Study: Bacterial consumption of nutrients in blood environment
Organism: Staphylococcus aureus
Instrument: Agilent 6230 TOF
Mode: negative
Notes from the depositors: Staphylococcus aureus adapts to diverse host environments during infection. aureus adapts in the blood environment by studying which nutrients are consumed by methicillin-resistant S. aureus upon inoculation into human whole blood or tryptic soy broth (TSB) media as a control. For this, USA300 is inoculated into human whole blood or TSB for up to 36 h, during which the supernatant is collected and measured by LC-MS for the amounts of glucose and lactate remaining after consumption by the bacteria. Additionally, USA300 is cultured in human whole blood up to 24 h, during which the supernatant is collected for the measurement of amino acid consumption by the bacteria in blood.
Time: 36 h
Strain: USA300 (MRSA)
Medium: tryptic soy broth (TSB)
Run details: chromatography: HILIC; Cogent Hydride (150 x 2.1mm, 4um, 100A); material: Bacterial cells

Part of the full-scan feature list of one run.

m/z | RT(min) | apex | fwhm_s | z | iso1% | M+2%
267.075 | 7.24 | 1.2e4 | 8 | - | - | -
366.867 | 7.24 | 8.0e3 | 93 | - | - | -
388.217 | 7.24 | 6.9e3 | 21 | - | - | -
198.016 | 7.26 | 2.4e4 | 16 | - | - | -
251.099 | 7.26 | 1.6e4 | 14 | - | - | -
1021.594 | 7.27 | 8.6e3 | 14 | - | - | -
114.054 | 7.29 | 4.2e4 | 13 | - | - | -
266.003 | 7.29 | 1.7e4 | 16 | - | - | -
250.028 | 7.31 | 1.3e4 | 17 | - | - | -
218.939 | 7.32 | 7.4e3 | 8 | - | - | -
131.045 | 7.34 | 4.3e4 | 11 | 1 | 10 | -
215.006 | 7.34 | 1.8e4 | 13 | - | - | -
199.032 | 7.34 | 1.8e4 | 12 | - | - | -
298.966 | 7.34 | 7.0e3 | 10 | - | - | -
282.992 | 7.36 | 7.7e3 | 12 | - | - | -
201.087 | 7.36 | 6.9e3 | 26 | - | - | -
665.213 | 7.51 | 3.7e4 | 10 | 1 | 29 | 10
863.167 | 7.51 | 1.9e4 | 12 | 1 | 43 | 21
1031.090 | 7.51 | 1.1e4 | 12 | 1 | 42 | 46
785.153 | 7.51 | 7.4e3 | 11 | 1 | 35 | 66
1115.051 | 7.51 | 7.0e3 | 10 | 1 | 42 | 47
879.141 | 7.52 | 3.0e4 | 11 | 1 | 31 | 28
779.206 | 7.52 | 2.0e4 | 11 | 1 | 38 | -
963.102 | 7.52 | 1.7e4 | 11 | 1 | 35 | 37
701.192 | 7.52 | 1.1e4 | 10 | 1 | 31 | 47
1047.064 | 7.52 | 9.0e3 | 14 | 1 | 43 | 56
749.177 | 7.52 | 6.4e3 | 11 | - | - | -
947.128 | 7.54 | 1.5e4 | 12 | 1 | 36 | 28
1015.115 | 7.54 | 6.3e3 | 11 | 1 | 40 | -
187.107 | 7.61 | 1.0e4 | 17 | - | - | -
1038.000 | 7.61 | 6.6e3 | 43 | - | - | -
145.060 | 7.64 | 6.0e3 | 17 | - | - | -
264.059 | 7.66 | 1.2e4 | 14 | - | - | -
280.034 | 7.67 | 9.5e3 | 16 | - | - | -
1022.585 | 7.71 | 7.4e3 | 8 | - | - | -
770.700 | 7.71 | 6.7e3 | 50 | - | - | -
652.372 | 7.72 | 1.4e4 | 36 | 1 | 48 | -
420.151 | 7.72 | 7.2e3 | 44 | - | - | -
192.076 | 7.77 | 1.6e4 | 44 | - | - | -
349.163 | 7.79 | 6.6e3 | 30 | - | - | -
301.001 | 7.81 | 7.3e3 | 61 | - | - | -
1021.621 | 7.82 | 8.3e3 | 9 | - | - | -
791.333 | 7.84 | 7.3e3 | 30 | 1 | 49 | -
753.379 | 7.84 | 6.5e3 | 31 | 1 | 39 | -
306.073 | 7.86 | 9.1e3 | 100 | - | - | -
387.149 | 7.91 | 1.5e4 | 45 | - | - | -
650.387 | 7.92 | 5.3e4 | 20 | 1 | 39 | -
734.348 | 7.92 | 2.0e4 | 19 | 1 | 43 | 20
349.113 | 7.92 | 1.4e4 | 65 | - | - | -
718.371 | 7.92 | 8.3e3 | 22 | 1 | 43 | -
522.763 | 7.97 | 7.0e3 | 74 | - | - | -
849.374 | 8.02 | 1.1e4 | 14 | 1 | 51 | 26
811.419 | 8.04 | 1.1e4 | 12 | 1 | 49 | -
454.777 | 8.06 | 6.1e3 | 70 | - | - | -
426.234 | 8.07 | 3.4e4 | 23 | 1 | 26 | -
286.853 | 8.09 | 8.1e3 | 78 | - | - | -
1022.574 | 8.11 | 6.9e3 | 4 | - | - | -
442.229 | 8.12 | 5.0e4 | 27 | - | - | -
526.191 | 8.12 | 1.3e4 | 27 | 1 | 30 | -
594.171 | 8.12 | 6.1e3 | 35 | - | - | -
704.304 | 8.14 | 2.3e4 | 47 | - | - | -
510.205 | 8.16 | 9.9e3 | 28 | - | - | -
443.232 | 8.17 | 1.2e4 | 32 | - | - | -
705.308 | 8.19 | 9.6e3 | 43 | 1 | 42 | -
438.802 | 8.22 | 7.6e3 | 75 | - | - | -
313.096 | 8.24 | 1.0e4 | 13 | - | - | -
968.005 | 8.25 | 2.2e4 | 184 | - | - | -
202.891 | 8.25 | 9.2e3 | 88 | - | - | -
216.933 | 8.27 | 5.3e4 | 67 | - | - | -
220.933 | 8.27 | 1.1e4 | 40 | - | - | -
1098.561 | 8.30 | 7.9e3 | 49 | 1 | 65 | -
218.933 | 8.32 | 4.0e4 | 66 | - | - | -
198.945 | 8.32 | 9.6e3 | 119 | - | - | -
696.391 | 8.32 | 8.0e3 | 41 | - | - | -
217.936 | 8.32 | 6.0e3 | 69 | - | - | -
187.107 | 8.34 | 2.1e4 | 17 | 1 | 20 | -
90.124 | 8.34 | 7.3e3 | 14 | - | - | -
354.840 | 8.35 | 7.3e3 | 93 | - | - | -
370.815 | 8.35 | 7.1e3 | 70 | - | - | -
118.929 | 8.37 | 2.4e4 | 99 | - | - | -
412.219 | 8.39 | 2.4e4 | 35 | 1 | 26 | -
1021.610 | 8.40 | 8.7e3 | 13 | - | - | -
220.936 | 8.40 | 8.7e3 | 34 | - | - | -
239.092 | 8.42 | 6.6e3 | 9 | - | - | -
226.072 | 8.42 | 6.4e3 | 24 | - | - | -
120.927 | 8.44 | 1.1e4 | 96 | - | - | -
352.163 | 8.47 | 6.2e3 | 10 | - | - | -
1021.630 | 8.50 | 8.1e3 | 11 | - | - | -
257.053 | 8.55 | 2.9e4 | 15 | - | - | -
341.017 | 8.55 | 7.0e3 | 15 | - | - | -
309.067 | 8.57 | 3.2e4 | 16 | - | - | -
325.041 | 8.57 | 2.5e4 | 15 | - | - | -
352.166 | 8.57 | 7.2e3 | 16 | - | - | -
287.084 | 8.59 | 4.5e4 | 15 | - | - | -
209.069 | 8.59 | 1.3e4 | 16 | 1 | 21 | 39
347.190 | 8.59 | 1.1e4 | 7 | 1 | 27 | -
111.854 | 8.59 | 6.7e3 | 10 | - | - | -
551.319 | 8.59 | 6.7e3 | 35 | - | - | -
621.201 | 8.60 | 7.5e3 | 26 | 1 | 36 | -
1038.003 | 8.60 | 7.0e3 | 40 | - | - | -
